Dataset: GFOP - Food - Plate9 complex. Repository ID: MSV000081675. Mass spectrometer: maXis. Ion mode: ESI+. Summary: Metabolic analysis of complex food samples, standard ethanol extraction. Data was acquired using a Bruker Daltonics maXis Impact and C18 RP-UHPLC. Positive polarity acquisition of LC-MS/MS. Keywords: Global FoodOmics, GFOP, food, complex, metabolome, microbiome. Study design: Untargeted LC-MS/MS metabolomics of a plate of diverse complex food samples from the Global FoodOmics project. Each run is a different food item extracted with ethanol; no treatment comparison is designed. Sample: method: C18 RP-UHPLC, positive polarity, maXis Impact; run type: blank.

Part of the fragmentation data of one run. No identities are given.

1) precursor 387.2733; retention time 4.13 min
strong (>30%): 205.131
medium (5-30%): 178.122 206.134
weak (<5%): 231.126

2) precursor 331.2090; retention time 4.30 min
strong (>30%): 149.060
medium (5-30%): 105.034 150.064 331.213

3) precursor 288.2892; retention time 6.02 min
strong (>30%): 135.044 201.055
medium (5-30%): 112.075 115.055 116.054 143.050 151.101 159.042 171.044 173.060 202.057 286.143
weak (<5%): 136.048 172.043 203.063

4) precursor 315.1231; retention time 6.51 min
strong (>30%): 149.059
medium (5-30%): 105.034 131.050 150.064
weak (<5%): 161.062 228.072

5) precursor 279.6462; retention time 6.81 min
strong (>30%): 104.108 149.015 184.074 189.056 216.977
medium (5-30%): 86.097 125.001 131.003 131.050 136.932 162.945 167.022 172.951 180.959 185.083 190.963 198.968 228.978

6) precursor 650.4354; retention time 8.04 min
strong (>30%): 184.073
medium (5-30%): 185.077 337.104 650.438
weak (<5%): 86.097 338.107

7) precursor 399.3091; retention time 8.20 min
strong (>30%): 399.310
medium (5-30%): 175.014 231.078 339.220
weak (<5%): 184.076 357.231

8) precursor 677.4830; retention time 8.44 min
strong (>30%): 677.482
medium (5-30%): 337.104 365.139
weak (<5%): 184.073

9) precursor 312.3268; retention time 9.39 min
strong (>30%): 312.325
medium (5-30%): 88.075 149.056 189.053

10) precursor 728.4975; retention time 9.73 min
strong (>30%): 728.496
medium (5-30%): 157.104 337.106 601.522
weak (<5%): 148.998 184.073 186.126 339.297 389.251 505.330 563.377 602.515 603.525

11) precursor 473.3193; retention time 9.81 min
strong (>30%): 305.129 361.193
medium (5-30%): 184.072 249.066 306.134 362.195 417.254

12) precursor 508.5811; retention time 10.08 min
strong (>30%): 508.581
weak (<5%): 203.051

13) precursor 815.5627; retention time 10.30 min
strong (>30%): 184.073 815.559
medium (5-30%): 185.076 337.102 338.110 447.294 563.375 675.627 812.619 813.621
weak (<5%): 157.109 175.134 186.125 389.254 505.333 564.378 737.515 795.546

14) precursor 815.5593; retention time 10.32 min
strong (>30%): 184.074 815.558
medium (5-30%): 337.101 563.380
weak (<5%): 117.091 175.129 185.077 186.123 215.150 331.210 389.250 447.297 621.423 675.626 679.463 796.546 812.621 813.622

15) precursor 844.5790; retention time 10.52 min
strong (>30%): 844.580
medium (5-30%): 184.074 389.253
weak (<5%): 157.122 175.137 233.175 313.202 447.293 505.337 563.376 575.496 621.422 657.588 679.460 680.469 737.503 795.533 842.117

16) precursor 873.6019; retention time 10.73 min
strong (>30%): 873.602
weak (<5%): 117.092 175.132 186.124 331.214 389.247 447.295 505.335 563.374 564.376 575.513 577.514 621.420 622.431 737.494 795.542 871.736

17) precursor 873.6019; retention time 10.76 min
strong (>30%): 873.604
medium (5-30%): 447.293
weak (<5%): 157.101 175.135 186.127 233.177 313.198 389.249 505.329 563.383 575.513 577.519 621.421 679.464 680.468 737.504 795.548 853.603

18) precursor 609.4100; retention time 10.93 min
strong (>30%): 609.412
medium (5-30%): 438.286 505.341
weak (<5%): 447.288

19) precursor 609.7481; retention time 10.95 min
strong (>30%): 609.747
medium (5-30%): 389.246 505.336
weak (<5%): 438.289 447.298 563.370

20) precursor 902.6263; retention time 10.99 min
strong (>30%): 902.621
medium (5-30%): 621.417 737.505
weak (<5%): 175.136 186.127 505.330 563.384 575.500 679.450 738.508 795.539 900.140

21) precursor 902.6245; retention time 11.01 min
strong (>30%): 902.618
medium (5-30%): 679.463
weak (<5%): 99.084 117.090 157.122 197.113 233.177 575.506 621.429 853.580

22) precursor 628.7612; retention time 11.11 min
strong (>30%): 628.760
medium (5-30%): 389.247 409.266
weak (<5%): 467.808

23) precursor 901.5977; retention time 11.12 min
strong (>30%): 901.598
medium (5-30%): 200.122 475.290 533.336
weak (<5%): 99.081 115.076 175.134 341.196 591.326 591.392 649.413 707.450 708.448 765.490 823.546 878.595

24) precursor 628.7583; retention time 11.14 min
strong (>30%): 628.760
medium (5-30%): 563.372
weak (<5%): 186.127 351.222 389.252 447.292 496.334 505.330 621.412 622.414

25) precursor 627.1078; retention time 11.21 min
strong (>30%): 624.033
medium (5-30%): 380.250 389.253 438.289 447.286 467.306 505.333 525.348 542.009 563.378 621.421 623.034 624.369 625.025 625.380

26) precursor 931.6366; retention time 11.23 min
strong (>30%): 931.635
weak (<5%): 99.081 157.106 175.132 200.121 331.218 389.256 417.239 475.295 505.330 621.417 649.415 679.447 707.459 738.501 765.500 824.547 928.625

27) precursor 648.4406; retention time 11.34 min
strong (>30%): 337.106 648.436
medium (5-30%): 563.374

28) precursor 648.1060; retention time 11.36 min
strong (>30%): 648.106
medium (5-30%): 337.102 409.269 467.807
weak (<5%): 342.210 380.742 438.287 554.371

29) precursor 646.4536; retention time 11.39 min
strong (>30%): 117.090 186.120 313.201 337.107 371.250 389.249 409.267 409.757 438.288 447.294 505.342 563.381 621.422

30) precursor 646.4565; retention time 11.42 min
strong (>30%): 117.089 175.136 337.104 371.237 389.256 409.766 438.294 467.304 496.337 505.348 554.375 563.371 621.410 622.426

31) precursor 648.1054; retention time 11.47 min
strong (>30%): 648.105
medium (5-30%): 337.103 389.250
weak (<5%): 117.090 157.102 264.273 380.246 409.271 409.765 423.266 438.287 447.292 467.305 505.335 525.352 563.369 632.091 632.426

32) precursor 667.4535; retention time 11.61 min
strong (>30%): 667.453
medium (5-30%): 389.252 409.264 438.294 447.297 533.324 539.351

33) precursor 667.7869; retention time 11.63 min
strong (>30%): 667.788
medium (5-30%): 380.243 533.338 563.383 651.769
weak (<5%): 371.242 409.772 417.241 423.264 438.274 539.359 591.370

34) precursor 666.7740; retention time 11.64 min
strong (>30%): 666.771
medium (5-30%): 351.223 409.259 447.296 467.312 467.803 525.357 533.328 563.380 651.433 651.780

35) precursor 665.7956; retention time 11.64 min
strong (>30%): 311.297 380.245 389.250 409.260 438.290 438.787 447.298 505.335 533.330 592.372 651.425 651.771

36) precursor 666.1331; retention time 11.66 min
strong (>30%): 331.209 409.268 409.767 438.281 447.282 475.290 496.330 545.368 563.372 621.408 651.430 651.775

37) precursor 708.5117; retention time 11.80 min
strong (>30%): 495.266 551.329 552.333 607.391 608.394 663.453 664.455
medium (5-30%): 439.200 496.269 553.335 609.393 665.463
weak (<5%): 365.141 440.206 497.274 551.233 705.806

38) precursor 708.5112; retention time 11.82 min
strong (>30%): 495.268 551.329 552.334 607.391 608.396 663.456 664.455
medium (5-30%): 439.203 496.272 553.342 609.397 665.461
weak (<5%): 365.137 383.141 440.212 497.270 607.283 708.511

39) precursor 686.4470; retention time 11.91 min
strong (>30%): 686.449
medium (5-30%): 475.293 683.431
weak (<5%): 186.116 200.123 417.242 423.271 452.280 452.787 467.810 533.318 591.363 649.420 670.774 684.426

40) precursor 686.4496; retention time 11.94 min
strong (>30%): 686.452
medium (5-30%): 409.262 447.296 649.410 671.122 671.451
weak (<5%): 117.089 475.290 533.333 591.370 621.419 683.436

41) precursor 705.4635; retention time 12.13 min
strong (>30%): 705.463
medium (5-30%): 365.144 475.292 607.412 649.422 690.465
weak (<5%): 452.288 495.269 539.356

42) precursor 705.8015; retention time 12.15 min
strong (>30%): 705.798
medium (5-30%): 365.145 452.282 481.809 510.320 510.827 551.331 607.383 663.462 690.120 690.468 690.793
weak (<5%): 423.266 475.285

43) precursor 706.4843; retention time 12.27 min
strong (>30%): 706.481
medium (5-30%): 365.139 380.242 389.250 409.266 438.281 447.283 467.312 607.395 703.548

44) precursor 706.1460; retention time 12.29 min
strong (>30%): 706.143
medium (5-30%): 365.134 496.828
weak (<5%): 389.248 409.264 438.295 496.334 563.382 679.457

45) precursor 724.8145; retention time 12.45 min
strong (>30%): 724.816
medium (5-30%): 87.046 148.998 417.245 475.284 533.326 685.436 706.479

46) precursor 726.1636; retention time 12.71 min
strong (>30%): 685.436 726.166
medium (5-30%): 438.291 723.498
